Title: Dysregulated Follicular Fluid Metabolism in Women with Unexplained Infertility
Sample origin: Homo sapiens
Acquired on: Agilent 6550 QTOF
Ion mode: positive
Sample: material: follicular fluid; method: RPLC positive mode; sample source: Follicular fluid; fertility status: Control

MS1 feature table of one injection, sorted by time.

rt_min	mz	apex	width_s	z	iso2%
3.80	100.039	5.1e2	24	-	-
3.80	151.038	4.8e2	29	-	-
3.80	150.055	4.4e2	32	-	-
3.85	130.064	1.2e4	69	-	-
3.85	190.084	5.9e3	64	-	-
3.85	215.137	4.6e3	22	-	-
3.85	116.069	3.6e3	37	-	-
3.85	136.061	2.6e3	54	-	-
3.85	120.081	2.3e3	34	-	-
3.85	116.994	1.8e3	263	-	-
3.85	178.088	1.5e3	25	-	-
3.85	357.210	1.4e3	14	-	-
3.85	169.125	1.3e3	21	-	-
3.85	176.071	1.1e3	41	-	-
3.85	200.070	1.1e3	20	-	-
3.85	108.045	7.6e2	44	-	-
3.85	260.113	6.7e2	17	-	-
3.85	244.112	6.2e2	28	-	-
3.85	169.034	5.2e2	28	-	-
3.85	265.106	5.2e2	36	-	-
3.85	486.184	4.5e2	14	-	-
3.91	289.124	7.9e3	18	-	-
3.91	245.124	4.7e3	23	1	-
3.91	288.179	4.6e3	30	1	-
3.91	147.077	3.1e3	48	-	-
3.91	239.087	1.9e3	65	-	-
3.91	277.175	1.7e3	23	-	-
3.91	271.165	1.6e3	40	-	-
3.91	391.282	1.6e3	101	-	-
3.91	201.072	1.6e3	32	-	-
3.91	152.053	1.4e3	32	-	-
3.91	187.106	1.3e3	21	-	-
3.91	159.043	1.2e3	172	-	-
3.91	198.147	1.2e3	30	-	-
3.91	192.076	1.1e3	39	-	-
3.91	183.147	1.1e3	21	-	-
3.91	179.021	1.1e3	41	-	-
3.91	228.158	9.9e2	22	-	-
3.91	154.086	9.0e2	45	-	-
3.91	250.149	8.4e2	32	-	-
